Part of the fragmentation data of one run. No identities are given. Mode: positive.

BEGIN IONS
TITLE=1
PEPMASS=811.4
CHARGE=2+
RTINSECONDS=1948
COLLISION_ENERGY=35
736.8 100
680.5 48
737.5 25
788.4 19
1165.5 18
666.2 12
679.9 12
722.8 11
1222.5 9
1164.5 8
END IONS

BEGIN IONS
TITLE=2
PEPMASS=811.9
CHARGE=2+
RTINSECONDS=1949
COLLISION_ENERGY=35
737.5 100
736.8 65
680.9 64
788.8 27
680.2 23
723.2 21
1166.5 21
667.0 17
794.2 16
1165.5 12
END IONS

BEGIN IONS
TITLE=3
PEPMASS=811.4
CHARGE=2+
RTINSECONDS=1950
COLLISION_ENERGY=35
736.9 100
680.5 40
788.6 20
722.8 12
1165.5 12
679.8 11
666.2 11
1164.5 9
1066.5 7
793.5 7
END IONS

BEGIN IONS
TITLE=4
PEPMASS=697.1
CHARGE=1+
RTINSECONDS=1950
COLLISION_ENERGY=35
345.1 100
353.1 13
330.1 12
260.0 8
END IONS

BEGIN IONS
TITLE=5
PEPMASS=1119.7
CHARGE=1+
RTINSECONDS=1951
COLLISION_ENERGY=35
1100.9 100
768.3 64
1092.8 42
1101.8 38
1091.7 33
849.8 33
1011.2 32
1083.3 26
647.5 20
END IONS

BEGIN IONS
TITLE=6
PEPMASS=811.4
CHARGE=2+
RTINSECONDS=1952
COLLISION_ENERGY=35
736.8 100
680.5 36
737.4 30
679.9 16
1165.5 16
788.3 14
793.6 10
789.0 10
666.1 10
722.8 9
END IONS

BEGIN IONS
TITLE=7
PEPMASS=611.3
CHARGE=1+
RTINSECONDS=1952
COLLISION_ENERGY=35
450.2 100
399.3 90
398.2 72
449.2 72
579.4 40
397.2 39
448.3 29
195.2 16
438.2 15
367.2 13
END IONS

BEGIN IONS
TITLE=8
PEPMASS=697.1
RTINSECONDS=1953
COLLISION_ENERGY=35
345.0 100
353.1 14
330.2 12
260.2 10
271.2 3
END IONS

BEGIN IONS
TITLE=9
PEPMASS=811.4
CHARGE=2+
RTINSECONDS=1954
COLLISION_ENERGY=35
737.2 100
680.4 45
736.4 23
788.5 20
1165.5 13
666.1 11
679.8 10
1164.7 10
722.8 9
793.5 8
END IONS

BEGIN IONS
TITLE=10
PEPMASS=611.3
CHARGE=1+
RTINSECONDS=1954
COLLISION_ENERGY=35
450.1 100
399.2 98
449.2 89
398.2 69
397.1 48
579.3 45
448.2 24
195.1 17
438.2 16
367.2 15
END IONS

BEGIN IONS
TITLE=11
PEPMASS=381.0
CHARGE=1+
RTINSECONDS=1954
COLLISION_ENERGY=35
312.9 100
311.9 31
END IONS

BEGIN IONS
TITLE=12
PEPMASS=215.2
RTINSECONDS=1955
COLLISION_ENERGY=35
197.2 100
179.1 10
198.2 7
205.8 7
187.2 6
171.0 5
180.3 5
121.2 4
194.3 3
131.1 3
END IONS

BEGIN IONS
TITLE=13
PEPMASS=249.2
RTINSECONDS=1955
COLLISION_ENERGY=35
173.2 100
115.1 37
117.2 22
172.6 22
175.0 11
189.1 9
231.1 8
101.1 8
86.2 6
234.1 5
END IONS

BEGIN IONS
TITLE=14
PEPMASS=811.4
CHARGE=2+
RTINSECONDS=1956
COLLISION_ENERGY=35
736.7 100
680.3 65
737.4 35
1165.5 22
788.3 20
723.0 19
666.4 18
1066.5 10
789.0 9
1164.6 8
END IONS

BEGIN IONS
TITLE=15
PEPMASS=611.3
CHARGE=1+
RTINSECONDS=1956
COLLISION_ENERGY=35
450.2 100
398.2 88
399.3 87
449.2 81
579.3 43
397.2 43
448.2 28
438.2 16
195.1 14
437.2 14
END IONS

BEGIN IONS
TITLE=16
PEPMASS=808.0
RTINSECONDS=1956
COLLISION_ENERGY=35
759.8 100
742.1 38
780.3 23
790.6 20
685.5 20
733.2 19
628.9 19
767.0 15
604.7 10
788.1 10
END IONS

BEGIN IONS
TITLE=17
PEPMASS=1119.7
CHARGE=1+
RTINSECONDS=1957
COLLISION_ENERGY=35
939.1 100
560.2 66
612.1 43
794.9 43
1075.8 25
1100.9 23
END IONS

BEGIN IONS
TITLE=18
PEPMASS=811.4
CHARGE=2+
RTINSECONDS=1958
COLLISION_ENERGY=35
736.8 100
680.3 62
737.6 29
788.5 25
1165.6 18
666.2 16
793.8 14
722.8 12
1222.5 12
1164.6 10
END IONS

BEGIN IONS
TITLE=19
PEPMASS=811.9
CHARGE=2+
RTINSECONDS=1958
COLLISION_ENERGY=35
737.3 100
680.9 50
736.7 37
737.9 29
680.1 29
666.7 19
1166.5 19
788.8 16
1165.5 15
723.5 15
END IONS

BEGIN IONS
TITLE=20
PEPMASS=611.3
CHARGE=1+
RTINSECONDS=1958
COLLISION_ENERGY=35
450.2 100
399.3 81
449.2 72
398.2 64
579.3 39
397.2 34
448.3 26
195.1 12
437.1 10
370.2 10
END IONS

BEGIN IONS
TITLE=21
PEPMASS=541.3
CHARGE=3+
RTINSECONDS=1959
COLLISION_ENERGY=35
736.5 100
491.3 12
509.6 9
525.5 6
679.8 4
497.7 3
END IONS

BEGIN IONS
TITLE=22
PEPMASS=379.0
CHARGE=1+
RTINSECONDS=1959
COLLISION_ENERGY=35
310.9 100
310.0 35
END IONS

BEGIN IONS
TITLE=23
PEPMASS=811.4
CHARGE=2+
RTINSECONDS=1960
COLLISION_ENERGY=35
736.7 100
680.4 50
737.5 30
788.4 24
1165.5 18
666.2 16
679.8 14
722.7 13
793.7 12
1164.5 10
END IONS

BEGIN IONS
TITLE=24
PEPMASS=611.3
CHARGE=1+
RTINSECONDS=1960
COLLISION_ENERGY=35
450.2 100
399.2 86
449.2 81
398.2 79
397.2 44
579.3 39
448.2 23
438.2 18
195.0 16
367.2 14
END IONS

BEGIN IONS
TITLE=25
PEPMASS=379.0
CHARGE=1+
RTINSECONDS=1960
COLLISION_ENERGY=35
311.0 100
310.0 29
END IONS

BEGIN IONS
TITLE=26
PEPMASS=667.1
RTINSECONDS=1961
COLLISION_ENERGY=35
345.1 100
323.1 14
330.1 11
269.1 6
230.2 5
241.2 4
259.0 4
553.3 3
END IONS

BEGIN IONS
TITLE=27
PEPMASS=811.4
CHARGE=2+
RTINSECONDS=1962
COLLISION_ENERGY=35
736.9 100
680.2 45
666.5 12
1165.5 12
788.3 11
680.9 11
722.8 9
793.4 8
1222.5 7
723.5 6
END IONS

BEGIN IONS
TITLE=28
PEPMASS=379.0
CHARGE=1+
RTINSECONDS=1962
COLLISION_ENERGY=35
311.0 100
310.0 32
END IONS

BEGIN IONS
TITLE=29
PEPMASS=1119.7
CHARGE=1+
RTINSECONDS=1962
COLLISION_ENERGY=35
841.3 100
941.8 93
574.2 67
973.1 39
END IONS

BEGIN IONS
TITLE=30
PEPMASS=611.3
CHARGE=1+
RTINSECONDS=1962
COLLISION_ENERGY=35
450.3 100
399.2 75
398.2 70
449.2 66
579.2 57
397.2 37
448.3 30
195.2 18
366.1 11
438.1 9
END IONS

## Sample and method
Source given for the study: Spinacia oleracea
Mass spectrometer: LTQ-FT (Thermo Fisher Scientific)
Sample: organism: Spinacia oleracea; tissue: leaf; cultivar: Nihon
Data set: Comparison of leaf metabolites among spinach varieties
